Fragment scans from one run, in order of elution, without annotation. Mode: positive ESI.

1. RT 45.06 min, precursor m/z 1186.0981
265.260, 4
309.263, 5
313.316, 4
353.249, 4
357.325, 7
397.373, 4
441.149, 2
485.491, 3
529.293, 3
530.465, 3
573.243, 4
617.523, 3
661.428, 2
705.526, 2
749.490, 2
943.611, 3
944.777, 3
1123.953, 3
1150.283, 2
1167.803, 100
1168.827, 55
1169.910, 15
1183.161, 3
1184.325, 3

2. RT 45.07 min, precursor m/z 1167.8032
265.170, 23
309.277, 44
353.378, 46
357.402, 100
397.092, 40
441.386, 72
443.437, 22
445.453, 40
485.115, 43
486.437, 26
529.494, 77
573.535, 26
577.450, 44
617.377, 81
645.547, 35
659.630, 22
661.680, 77
662.449, 33
665.279, 44
666.199, 22
709.497, 23
727.811, 40
749.255, 94
754.661, 36
837.391, 24
929.457, 40
943.855, 90
973.765, 26
991.660, 43
1035.686, 33
1079.705, 72
1080.670, 25
1123.582, 40
1124.869, 29
1148.700, 26
1151.013, 39

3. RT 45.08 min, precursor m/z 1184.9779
265.224, 3
309.325, 4
353.264, 2
357.190, 4
397.310, 4
441.483, 4
485.430, 3
529.423, 4
573.418, 5
617.442, 3
661.445, 3
705.497, 4
793.606, 3
837.668, 2
841.413, 3
944.720, 2
1079.957, 3
1116.316, 5
1123.750, 2
1149.191, 3
1164.956, 3
1167.786, 100
1168.779, 48
1169.862, 11
1182.087, 4

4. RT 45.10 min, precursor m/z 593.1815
161.113, 4
177.203, 16
199.177, 6
207.787, 8
221.126, 14
243.216, 12
265.303, 16
273.124, 4
273.870, 20
295.704, 8
309.280, 14
317.933, 5
319.941, 21
341.770, 42
353.178, 6
357.321, 15
363.993, 35
385.947, 21
407.696, 7
419.409, 5
429.864, 6
436.701, 4
451.658, 4
458.992, 11
472.286, 18
473.122, 6
480.846, 100
481.510, 27
540.367, 4
548.893, 15
549.750, 10
564.481, 7
571.148, 14
577.231, 4
583.326, 5
584.459, 4

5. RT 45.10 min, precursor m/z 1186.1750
265.119, 4
309.338, 4
313.373, 4
353.256, 4
357.260, 3
397.432, 3
441.427, 3
485.404, 3
529.467, 4
573.358, 5
617.254, 4
661.447, 3
705.402, 3
797.617, 2
943.524, 2
1079.672, 2
1123.764, 2
1167.824, 100
1168.893, 58
1169.831, 16
1170.915, 3

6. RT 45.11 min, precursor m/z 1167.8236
265.213, 17
309.330, 30
313.345, 62
353.233, 100
355.429, 23
397.476, 53
401.179, 16
446.315, 17
529.594, 34
573.487, 40
617.546, 36
620.214, 18
621.435, 16
661.521, 75
665.574, 20
683.846, 33
705.356, 52
728.098, 26
749.565, 28
771.455, 19
797.746, 26
815.874, 18
837.655, 15
855.846, 15
871.732, 28
881.596, 20
903.827, 41
929.407, 16
943.474, 44
947.842, 21
973.631, 16
1035.766, 43
1079.873, 60
1081.162, 26
1123.626, 71
1147.847, 26

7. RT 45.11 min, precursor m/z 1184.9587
265.244, 2
309.348, 5
313.341, 4
353.339, 3
357.271, 5
397.319, 4
406.408, 2
441.333, 4
485.460, 3
529.525, 4
573.518, 2
617.408, 3
661.507, 4
705.405, 4
709.364, 3
749.496, 2
943.489, 3
1080.051, 4
1116.203, 5
1123.720, 3
1124.733, 3
1164.754, 2
1167.833, 100
1168.812, 55
1169.780, 11
1181.930, 3
1182.971, 4

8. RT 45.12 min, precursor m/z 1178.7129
472.322, 4
658.440, 4
901.849, 3
921.838, 3
923.468, 3
953.764, 3
963.336, 3
967.220, 11
967.947, 4
983.158, 3
987.864, 4
1021.797, 5
1031.096, 3
1044.915, 6
1056.238, 8
1093.814, 4
1098.376, 3
1104.593, 100
1105.615, 13
1107.183, 4
1108.855, 6
1110.022, 3
1111.999, 10
1112.738, 5
1118.783, 3
1121.872, 4
1131.278, 6
1132.301, 4
1133.787, 4
1138.854, 3
1157.599, 4
1159.788, 3
1160.955, 14
1161.989, 6
1175.976, 17
1176.958, 12

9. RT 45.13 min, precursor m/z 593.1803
177.229, 8
221.212, 18
243.142, 4
243.745, 2
251.834, 17
265.210, 9
269.270, 2
273.883, 18
295.681, 10
309.230, 5
313.300, 13
318.116, 3
319.836, 15
341.844, 28
353.197, 3
357.341, 12
363.745, 19
386.071, 15
407.864, 7
419.345, 5
428.103, 2
429.779, 2
458.837, 4
473.838, 2
481.027, 100
481.847, 10
495.754, 3
527.167, 3
533.468, 3
549.139, 15
564.370, 3
570.993, 12
571.668, 5
584.612, 2

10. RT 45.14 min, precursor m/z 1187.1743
265.166, 3
353.329, 3
357.358, 6
397.354, 3
441.360, 4
485.236, 3
529.421, 4
573.423, 2
617.440, 3
793.602, 2
943.607, 4
1079.881, 2
1112.413, 3
1167.769, 100
1168.839, 60
1169.797, 14
1170.785, 4

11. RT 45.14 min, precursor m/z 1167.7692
265.227, 41
266.227, 32
292.961, 24
309.362, 86
311.359, 33
313.205, 95
353.323, 60
355.423, 37
357.354, 36
358.285, 26
397.325, 47
441.527, 46
485.505, 44
529.274, 72
530.334, 43
549.177, 33
573.621, 64
617.334, 52
621.395, 80
639.761, 31
661.392, 99
663.906, 31
665.427, 54
681.808, 39
709.447, 31
749.546, 29
793.335, 80
943.741, 100
944.638, 75
947.632, 27
992.869, 30
1017.351, 30
1079.674, 63
1123.528, 48
1124.152, 30
1124.902, 37

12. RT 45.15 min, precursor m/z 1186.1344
265.160, 3
309.283, 3
313.272, 3
353.385, 4
357.316, 5
397.362, 3
441.293, 3
485.423, 3
529.331, 3
573.572, 3
617.516, 3
661.398, 2
749.433, 2
943.759, 4
1079.858, 2
1123.850, 2
1124.753, 2
1167.749, 100
1168.745, 47
1169.890, 16
1183.020, 2

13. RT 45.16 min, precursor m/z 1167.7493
263.262, 21
265.274, 66
313.208, 50
353.194, 77
355.248, 21
357.294, 34
395.218, 20
397.465, 32
441.041, 55
485.479, 100
489.163, 21
529.409, 89
573.511, 60
617.228, 53
618.544, 20
661.396, 53
683.582, 36
705.493, 39
709.353, 34
727.269, 30
767.694, 31
771.703, 21
793.717, 38
797.437, 28
838.738, 28
841.148, 32
842.724, 19
855.740, 20
885.757, 30
903.665, 36
944.584, 48
973.812, 29
1062.966, 23
1079.831, 55
1123.882, 78
1148.859, 26

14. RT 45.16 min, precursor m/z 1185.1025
265.177, 3
309.241, 3
313.334, 5
353.313, 4
357.281, 4
397.327, 3
401.262, 2
441.321, 3
485.427, 3
529.334, 5
573.496, 3
617.386, 4
661.448, 4
665.465, 3
705.476, 3
749.613, 2
793.454, 3
943.830, 4
1123.732, 2
1167.772, 100
1168.892, 44
1169.863, 15
1182.075, 3

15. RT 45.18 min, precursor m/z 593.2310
133.117, 14
177.185, 15
199.227, 6
221.261, 19
239.179, 3
265.174, 7
273.889, 17
296.359, 4
309.321, 4
313.318, 10
317.902, 3
319.920, 21
326.280, 4
341.808, 26
353.194, 4
357.310, 12
363.853, 32
386.000, 21
407.810, 7
436.736, 3
452.049, 3
458.845, 4
463.429, 4
472.564, 20
473.736, 4
480.937, 100
482.071, 6
489.043, 2
496.018, 3
518.060, 2
520.513, 2
548.952, 9
549.708, 11
564.471, 3
571.141, 18
582.587, 2

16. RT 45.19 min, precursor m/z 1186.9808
265.282, 2
313.341, 4
353.407, 4
357.312, 5
397.253, 2
441.235, 2
485.396, 3
529.350, 4
573.480, 2
617.456, 3
661.413, 3
705.462, 3
749.527, 3
943.746, 2
1079.664, 2
1167.153, 4
1167.780, 100
1168.822, 54
1169.796, 18
1170.771, 3

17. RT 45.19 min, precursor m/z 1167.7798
265.109, 45
313.299, 48
353.120, 43
357.309, 100
375.689, 20
397.325, 61
441.504, 24
485.240, 61
487.352, 22
529.359, 83
530.525, 29
573.443, 87
577.433, 39
617.220, 64
621.439, 20
622.043, 36
661.572, 42
663.532, 27
665.436, 59
705.659, 42
706.409, 23
727.834, 21
749.481, 39
753.539, 24
841.455, 23
885.458, 29
903.678, 36
929.602, 38
943.674, 69
948.763, 22
974.409, 54
1035.784, 23
1036.691, 28
1079.790, 51
1123.915, 42
1124.752, 20

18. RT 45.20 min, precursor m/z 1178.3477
274.866, 5
363.340, 9
537.987, 5
618.757, 7
655.712, 8
809.571, 5
865.330, 5
901.868, 18
923.919, 11
953.966, 7
954.938, 9
963.669, 20
967.880, 24
969.398, 5
983.805, 6
1017.820, 12
1038.091, 6
1041.963, 6
1086.030, 5
1104.595, 100
1105.480, 8
1112.010, 24
1113.995, 10
1120.052, 6
1129.795, 15
1130.823, 23
1134.807, 7
1137.488, 9
1142.664, 6
1143.462, 7
1157.914, 25
1159.746, 7
1160.942, 17
1162.878, 6
1175.905, 15
1176.780, 21

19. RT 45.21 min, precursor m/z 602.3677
273.885, 2
342.013, 2
364.112, 3
385.946, 3
407.994, 2
481.117, 12
549.256, 2
584.623, 3
591.891, 2
593.194, 100
594.166, 12

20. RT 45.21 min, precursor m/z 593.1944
177.152, 17
199.231, 10
221.267, 20
229.849, 18
243.123, 5
243.785, 4
265.287, 9
273.784, 13
283.333, 2
295.983, 13
309.223, 7
317.692, 5
319.726, 13
341.962, 29
353.412, 7
357.331, 10
363.977, 29
365.002, 3
385.919, 11
397.295, 3
408.007, 5
419.473, 5
429.686, 3
437.456, 3
450.375, 2
459.072, 5
472.300, 21
473.003, 12
481.022, 100
482.163, 5
549.141, 24
564.499, 4
570.936, 15
571.540, 8
577.508, 3
584.653, 3

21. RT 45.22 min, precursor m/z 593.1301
133.162, 6
221.215, 13
251.735, 13
265.255, 9
273.747, 21
282.347, 5
283.295, 2
295.692, 6
309.135, 4
317.920, 5
319.739, 11
341.915, 25
353.374, 5
357.289, 11
363.981, 14
385.850, 10
397.363, 6
401.023, 2
405.680, 3
407.932, 4
414.897, 2
420.362, 2
427.943, 3
430.118, 3
445.353, 2
450.476, 5
458.859, 4
472.497, 20
481.027, 100
481.957, 3
495.934, 3
548.956, 20
549.704, 3
564.534, 2
571.216, 9
577.223, 4

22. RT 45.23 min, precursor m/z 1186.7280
265.110, 3
309.361, 5
313.330, 5
353.375, 5
357.348, 4
397.327, 4
441.390, 2
485.380, 2
529.403, 3
573.383, 5
617.363, 3
661.484, 3
705.364, 2
943.631, 3
944.646, 2
991.844, 2
1079.679, 2
1123.730, 3
1167.164, 9
1167.788, 100
1168.823, 50
1169.790, 15
1170.947, 4
1184.068, 3

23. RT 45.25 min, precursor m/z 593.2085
177.153, 17
221.179, 22
239.265, 4
252.314, 5
265.181, 12
282.292, 4
309.261, 8
312.702, 3
317.706, 7
320.005, 20
341.737, 23
353.299, 7
357.229, 16
363.813, 36
364.450, 5
385.852, 15
401.237, 3
407.955, 10
419.373, 3
428.009, 7
436.849, 7
459.042, 7
472.434, 28
480.840, 100
481.488, 34
527.238, 5
539.892, 5
548.828, 17
549.691, 7
562.581, 3
571.122, 24
572.176, 4
577.171, 5
582.499, 4
583.992, 3
584.728, 5

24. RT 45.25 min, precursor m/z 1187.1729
265.215, 5
309.348, 4
353.227, 5
397.277, 4
441.386, 3
485.399, 4
529.362, 3
573.492, 3
617.489, 4
661.480, 3
705.513, 4
793.566, 3
943.784, 2
1079.792, 3
1112.575, 2
1123.832, 3
1138.360, 2
1167.785, 100
1168.790, 56
1169.863, 20
1170.811, 3
1184.104, 3

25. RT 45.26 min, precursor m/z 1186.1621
265.215, 3
309.231, 4
313.350, 6
353.334, 4
357.419, 4
397.475, 3
406.327, 2
441.365, 2
529.421, 3
573.370, 4
617.556, 4
705.376, 3
749.502, 2
943.568, 2
944.752, 2
1123.642, 5
1147.732, 4
1148.759, 2
1149.822, 2
1165.843, 2
1167.828, 100
1168.825, 49
1169.760, 20
1170.819, 3
1184.080, 4

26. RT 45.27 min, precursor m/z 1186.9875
265.303, 4
309.274, 6
313.216, 4
353.376, 4
357.266, 5
441.339, 3
485.461, 2
529.242, 4
573.286, 4
617.446, 4
661.419, 6
706.516, 2
749.572, 2
931.767, 2
1079.572, 2
1112.385, 4
1123.779, 2
1167.758, 100
1168.833, 57
1169.825, 17
1170.869, 3
1183.937, 4
1184.947, 3

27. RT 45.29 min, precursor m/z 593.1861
133.173, 17
207.771, 12
221.150, 28
221.759, 5
243.211, 13
265.201, 13
273.800, 21
295.720, 17
309.223, 14
313.295, 16
314.141, 5
319.872, 19
341.293, 5
342.020, 41
353.193, 7
357.322, 15
358.405, 6
363.749, 31
364.449, 9
385.807, 13
397.223, 7
407.942, 17
428.064, 6
436.737, 9
472.236, 25
472.876, 11
473.561, 5
480.791, 100
481.548, 36
526.950, 8
547.070, 13
549.123, 28
564.380, 5
571.135, 28
572.262, 5
584.446, 6

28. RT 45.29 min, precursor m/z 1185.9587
265.295, 3
309.317, 3
353.416, 3
357.290, 4
397.313, 2
406.468, 5
441.351, 5
485.421, 2
529.395, 2
573.640, 3
617.489, 3
661.458, 2
705.473, 5
749.536, 4
837.601, 2
877.991, 2
948.820, 2
1079.525, 2
1117.367, 3
1147.712, 3
1148.885, 2
1165.788, 5
1167.680, 100
1168.859, 47
1169.811, 17
1176.805, 2
1182.912, 4
1184.031, 6

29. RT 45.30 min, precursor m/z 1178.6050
484.231, 2
629.273, 5
787.137, 2
791.763, 2
901.869, 3
903.159, 4
905.646, 2
924.899, 2
937.797, 4
963.681, 6
967.846, 15
987.077, 2
1023.986, 2
1027.403, 2
1038.754, 7
1085.728, 4
1093.746, 6
1104.453, 100
1105.407, 5
1112.659, 16
1113.752, 4
1114.680, 4
1119.878, 2
1122.986, 2
1130.596, 5
1157.841, 4
1159.217, 14
1160.619, 4
1161.743, 5
1163.798, 4
1166.166, 6
1175.513, 7
1176.358, 9

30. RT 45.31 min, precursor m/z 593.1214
133.177, 10
177.191, 11
221.272, 14
229.789, 17
243.119, 5
252.258, 5
265.284, 10
283.251, 2
295.776, 6
313.306, 11
317.992, 4
319.798, 10
341.826, 23
353.360, 5
357.327, 10
358.408, 2
363.826, 21
383.731, 4
385.766, 9
397.303, 3
407.901, 10
436.675, 5
450.842, 4
472.472, 30
473.332, 4
481.019, 100
481.920, 2
489.104, 2
495.869, 4
549.190, 12
564.595, 4
570.888, 19
571.639, 4
577.336, 6

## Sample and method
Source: Natrarchaeobius chitinivorans
Instrument: LTQ XL
Study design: Intact polar lipids of halo(alkali)philic archaea from hypersaline lakes were profiled, one run per strain. The design is a survey of lipid composition across species, with no experimental treatment.
Run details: setting: hypersaline lake isolate; material: archaeal biomass lipid extract
Study: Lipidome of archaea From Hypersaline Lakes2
